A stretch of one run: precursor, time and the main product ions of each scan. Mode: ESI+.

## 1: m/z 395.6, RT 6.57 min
strong (>30%): 215.3 257.4 317.5 318.4 346.5 361.5 361.5 363.5 364.5 378.5 379.5 379.6 395.5 395.6 395.6 395.6

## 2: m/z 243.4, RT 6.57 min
strong (>30%): 147.2 151.2 165.3 169.3 193.3 211.3
medium (5-30%): 55.1 83.1 95.1 105.2 109.2 111.2 119.2 123.2 137.2 175.2 183.3
weak (<5%): 85.1 115.2 123.2 135.2 151.2

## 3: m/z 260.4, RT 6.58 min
strong (>30%): 165.3 193.3 211.3
medium (5-30%): 111.2 119.2 137.2 147.2 151.2 169.3 175.2 183.3 228.4 260.4 260.5
weak (<5%): 115.2 207.3 229.3

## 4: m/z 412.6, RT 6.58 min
strong (>30%): 317.4 317.5 331.5 335.4 345.5 349.5 359.5 363.5 363.5 377.5 377.5 380.5 395.5 395.6 412.6 412.6
medium (5-30%): 285.4

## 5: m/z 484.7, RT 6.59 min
strong (>30%): 343.5 371.5 389.5 389.5 403.6 407.5 417.5 417.6 421.6 431.6 431.6 435.6 449.6 449.6 450.6 467.6 467.7 484.7
medium (5-30%): 339.4 484.7 484.7

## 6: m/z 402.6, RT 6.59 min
strong (>30%): 247.3 261.4 275.4 289.4 307.4 317.4 321.5 325.5 335.4 339.5 349.5 352.5 353.5 367.5 385.4 385.5 402.6 402.7
medium (5-30%): 353.4

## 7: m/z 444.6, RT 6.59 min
strong (>30%): 117.2 409.6
medium (5-30%): 161.2 303.4 317.4 331.4 349.5 359.5 363.5 377.5 381.5 391.5 391.6 395.5 409.6 427.6 444.7

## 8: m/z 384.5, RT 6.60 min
strong (>30%): 127.2 199.2 217.3 247.3 261.4 289.4 301.3 303.4 307.4 317.4 321.5 335.4 349.5 349.5 352.5 367.5 367.5 384.5 384.6 384.6
medium (5-30%): 319.3 384.7

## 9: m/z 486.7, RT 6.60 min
strong (>30%): 357.5 361.5 375.5 393.5 393.5 403.5 407.5 421.5 421.6 435.6 435.6 439.6 453.6 453.6 471.6 471.6
medium (5-30%): 407.5 453.7

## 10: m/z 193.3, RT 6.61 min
strong (>30%): 105.2 147.2 165.3 193.3
medium (5-30%): 55.1 59.1 91.1 95.1 108.1 109.2 119.2 123.2 128.1 129.1 133.2 133.2 147.3 151.2 152.1 152.2 175.2 193.2 193.3
weak (<5%): 90.0 93.0 101.1 137.0

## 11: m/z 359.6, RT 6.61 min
strong (>30%): 205.3 359.6
medium (5-30%): 107.2 122.2 133.2 135.2 149.2 161.3 164.3 176.3 196.3 265.4 311.4 325.5 343.5 359.6
weak (<5%): 97.1

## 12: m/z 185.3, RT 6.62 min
strong (>30%): 57.1 93.2 107.2 149.2 167.3
medium (5-30%): 55.1 55.1 67.1 79.1 81.2 85.0 95.1 105.2 111.2 121.2 131.2 139.2 167.2
weak (<5%): 103.1 118.1 135.2

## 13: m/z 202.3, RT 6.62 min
strong (>30%): 57.1 107.2 149.2 167.3 185.3
medium (5-30%): 79.1 81.2 93.2 95.1 105.2 121.2 124.2 131.2 170.3 202.3 202.4
weak (<5%): 146.8 146.8 146.9 146.9 160.2 173.2

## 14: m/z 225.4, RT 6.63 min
strong (>30%): 71.1 99.1 183.3
medium (5-30%): 95.2 105.2 107.2 109.2 121.2 123.2 123.2 149.2 165.3 167.3 207.3 225.3 225.4
weak (<5%): 81.1 85.0 85.1 118.1 144.1 162.2

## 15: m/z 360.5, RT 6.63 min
strong (>30%): 360.6 360.6
medium (5-30%): 205.3 219.3 233.3 247.3 265.4 279.4 283.4 293.4 297.4 311.4 325.4 342.6 343.5 360.6

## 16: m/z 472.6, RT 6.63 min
strong (>30%): 301.4 347.5 361.5 365.5 379.5 389.5 393.5 393.5 407.5 421.6 421.6 425.6 439.6 440.6 457.6
medium (5-30%): 319.4 407.5

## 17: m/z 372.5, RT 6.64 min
strong (>30%): 337.5 372.6 372.6
medium (5-30%): 189.3 217.3 231.3 249.4 259.4 277.4 291.4 295.4 305.4 309.4 323.4 337.5 355.5

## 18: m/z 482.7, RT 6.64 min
strong (>30%): 369.5 387.5 401.6 415.6 419.6 429.6 433.5 433.6 447.6 447.6 447.6 448.6 451.6 465.6 465.6 466.6 482.7 482.7 482.8
medium (5-30%): 464.7 465.7

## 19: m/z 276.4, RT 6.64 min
strong (>30%): 167.2
medium (5-30%): 69.1 107.2 153.2 227.3 241.3 276.5
weak (<5%): 116.2 139.2 171.3 172.3 208.3 276.4 276.4 276.5

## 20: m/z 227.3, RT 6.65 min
strong (>30%): 107.2 153.2 167.2
medium (5-30%): 139.2 173.5 191.3
weak (<5%): 79.1 93.2 95.1 107.2 121.2 121.2 123.2 135.2 149.2 167.3 209.3

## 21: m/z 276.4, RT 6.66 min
strong (>30%): 167.2 276.5
medium (5-30%): 69.1 107.2 116.2 153.2 171.3 172.3 208.3 227.3 241.3 276.4 276.5
weak (<5%): 139.2 153.2 276.4

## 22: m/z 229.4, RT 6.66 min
strong (>30%): 81.2 109.2 123.2 123.2 135.2 169.3 184.4 229.3
medium (5-30%): 85.1 107.2 111.2 151.2 173.5 175.3 193.3 229.5
weak (<5%): 69.1 198.2

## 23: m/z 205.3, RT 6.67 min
strong (>30%): 145.2 205.3 205.4
medium (5-30%): 93.2 95.2 105.2 107.2 117.2 119.2 123.2 135.2 145.2 147.2 159.3 163.3 205.3
weak (<5%): 55.1 129.1 138.0 146.8 146.8 146.9 187.2 205.3

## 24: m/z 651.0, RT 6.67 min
strong (>30%): 103.1 117.2 651.0
medium (5-30%): 87.1 89.1 133.2 147.2 161.2 173.5 650.9
weak (<5%): 103.2 118.2 131.2 191.3 194.0 196.3 207.3 221.3 270.4 304.4 467.5 557.8 569.8 615.8 632.9 634.0 634.8 650.9

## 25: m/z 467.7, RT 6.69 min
strong (>30%): 89.1 133.2 173.5 373.5 401.5 405.6 415.6 418.6 419.6 433.6 433.6 435.6 436.6 450.6 451.6 467.6 467.7 467.7
medium (5-30%): 450.7

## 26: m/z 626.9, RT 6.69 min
strong (>30%): 184.3
medium (5-30%): 124.2 125.2 142.2 185.3 216.3
weak (<5%): 110.2 166.3 169.2 201.3 626.9

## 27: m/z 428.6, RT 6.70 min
strong (>30%): 127.2 199.2 217.3 289.4 317.5 335.4 349.5 363.5 363.5 367.5 377.5 377.5 381.5 395.5 395.6 413.6
medium (5-30%): 200.2 201.2 285.4 317.4 346.3 347.3 353.5 365.3 413.6

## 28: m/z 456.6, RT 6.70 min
strong (>30%): 345.5 363.5 363.5 373.5 377.5 391.5 395.5 405.6 409.6 423.5 423.6 441.6
medium (5-30%): 285.4 331.4 359.5 409.5

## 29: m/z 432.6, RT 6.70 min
strong (>30%): 259.4 277.4 305.4 319.4 337.5 347.5 351.5 365.5 369.5 379.5 383.5 397.5 415.6 432.6 432.7 432.7
medium (5-30%): 287.4 323.4 365.4

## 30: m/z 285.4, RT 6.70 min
strong (>30%): 173.5 207.3 235.3 285.5
medium (5-30%): 93.2 99.2 119.2 125.2 147.2 151.2 165.3 175.2 179.3 193.2 193.3 225.3 253.4

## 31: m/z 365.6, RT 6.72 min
strong (>30%): 365.6
medium (5-30%): 213.3 227.3 269.4 287.4 288.4 306.4 315.4 333.5 334.5 347.6 348.5 349.5 365.5 365.5 365.5

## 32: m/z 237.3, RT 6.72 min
strong (>30%): 111.2 119.2 121.2 131.2 163.2 177.3 205.3 205.3 237.3 237.4 237.4
medium (5-30%): 55.1 135.2 149.2 173.5 177.2 191.3 205.3 237.4

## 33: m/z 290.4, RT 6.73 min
strong (>30%): 223.3 237.3 290.5
medium (5-30%): 121.2 163.2 173.5 177.3 181.3 195.3 205.3 232.4 249.4 255.4 290.3 290.4 290.5 290.5
weak (<5%): 181.2 231.3

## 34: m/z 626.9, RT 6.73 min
strong (>30%): 184.3
medium (5-30%): 110.2 124.2 125.2 142.2 173.5 185.3 216.3 559.7 591.8 626.9 626.9
weak (<5%): 143.2 166.3 242.3 353.5 499.6 513.7 527.7 531.7 560.7 573.8 574.8 577.7 591.8 592.8 594.8 595.8

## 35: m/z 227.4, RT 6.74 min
strong (>30%): 145.2 149.2 163.3 191.3 209.3
medium (5-30%): 79.1 93.2 107.2 109.2 121.2 131.2 167.3 173.3 173.5 181.3 227.4
weak (<5%): 55.1 81.1 135.2

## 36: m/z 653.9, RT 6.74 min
strong (>30%): 173.5 565.9 609.9 653.9
medium (5-30%): 84.1 95.1 99.1 104.2 153.2 177.2 212.4 244.4 314.5 429.7 463.6 505.7 521.6 559.7 566.9 590.8 601.8 610.9 636.9
weak (<5%): 80.1 91.4 193.3 242.8 314.2

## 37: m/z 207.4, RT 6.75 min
strong (>30%): 57.1 89.1
medium (5-30%): 55.1 83.2 85.0 101.2 133.2 149.2 151.2
weak (<5%): 73.1 107.2 130.2 145.3 207.4

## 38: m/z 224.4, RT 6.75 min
strong (>30%): 89.1 151.2 207.4
medium (5-30%): 55.1 57.1 83.2 93.2 101.2 114.1 121.2 133.2 142.1 145.3 165.2 224.4
weak (<5%): 79.1 123.2 132.1 182.3 192.3

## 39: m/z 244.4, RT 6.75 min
strong (>30%): 152.3 170.3 191.3 209.3 227.4
medium (5-30%): 121.2 145.2 149.2 163.3 181.3 212.4 244.4 244.4
weak (<5%): 70.1 107.2 167.3

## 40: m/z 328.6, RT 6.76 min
strong (>30%): 328.6
medium (5-30%): 170.3 236.4 251.3 254.5 296.4 328.5 328.6
weak (<5%): 191.3 205.3 236.3 265.4 268.4 293.4 311.4 311.5

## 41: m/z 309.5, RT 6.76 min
strong (>30%): 59.1
medium (5-30%): 117.2 309.5 309.5
weak (<5%): 119.2 175.3 189.3 203.3 231.3 235.3 249.4 250.4 269.4 278.4 293.4 309.5

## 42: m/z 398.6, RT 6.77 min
strong (>30%): 133.2 287.4 305.4 305.4 319.4 323.4 333.4 333.5 337.5 347.5 351.5 351.5 365.5 365.5 383.5 383.6

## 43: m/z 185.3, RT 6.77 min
strong (>30%): 97.2 111.2 125.2 153.2
medium (5-30%): 55.1 79.1 83.1 143.2
weak (<5%): 67.1 85.0 107.2 149.2 157.2

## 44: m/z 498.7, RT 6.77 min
strong (>30%): 357.5 385.5 403.5 417.6 421.6 431.6 431.6 432.6 435.6 445.6 445.6 449.6 463.6 463.7 464.6 481.6 481.7 482.6 498.7 498.7
medium (5-30%): 431.5 464.7 498.8

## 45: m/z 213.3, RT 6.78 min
strong (>30%): 107.2 125.2 135.2 153.2 181.3
medium (5-30%): 55.1 79.1 81.2 85.0 91.1 93.2 111.2 115.2 117.2 121.2 163.2 167.3 195.3 213.3
weak (<5%): 69.1 85.1 181.2

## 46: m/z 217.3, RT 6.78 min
strong (>30%): 97.2 125.2 153.2
medium (5-30%): 55.1 83.1 111.2 133.2 143.2 143.2 157.2 157.3 171.3 185.3 189.3 217.3 217.3 217.4
weak (<5%): 89.0 110.0 115.1 177.1

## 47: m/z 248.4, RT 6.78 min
strong (>30%): 153.2 248.4
medium (5-30%): 85.0 91.1 93.2 107.2 125.2 126.1 135.2 139.2 149.2 167.3 181.3 199.3 207.3 213.3 248.3 248.4 248.4
weak (<5%): 55.1 144.1 146.8 146.8 147.2 189.2

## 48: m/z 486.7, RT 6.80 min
strong (>30%): 117.2
medium (5-30%): 161.2 173.5 361.5 375.5 389.5 393.5 393.5 403.5 407.5 421.5 421.6 435.6 453.6 453.6 453.7 454.6 471.7

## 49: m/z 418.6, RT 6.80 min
strong (>30%): 305.4 323.4 351.5 355.5 369.5 383.5 401.5 418.6 418.7
medium (5-30%): 245.3 263.4 277.4 291.4 319.4 337.5 341.5 365.5 383.5

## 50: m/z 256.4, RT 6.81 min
strong (>30%): 124.2 256.4
medium (5-30%): 96.2 127.2 133.2 136.2 164.2 173.5 182.3 196.3 212.4 224.3 224.3 225.3 239.4 256.4 256.5
weak (<5%): 123.2 164.2

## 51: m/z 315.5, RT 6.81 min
strong (>30%): 109.2 149.2 177.3 205.3 229.4 281.4 315.5
medium (5-30%): 69.1 105.1 135.2 149.2 177.2 179.2 195.3 221.3 237.3 239.3 265.4 299.4

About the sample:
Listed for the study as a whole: Synechococcus, environmental samples
Acquired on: Orbitrap ID-X
Sample: method: Orbitrap ID-X, positive mode, MS2; extract: PPL solid-phase extraction
Study: DOM Interlab-LCMS 2021 - lab13
Keywords: DOM, Interlab study
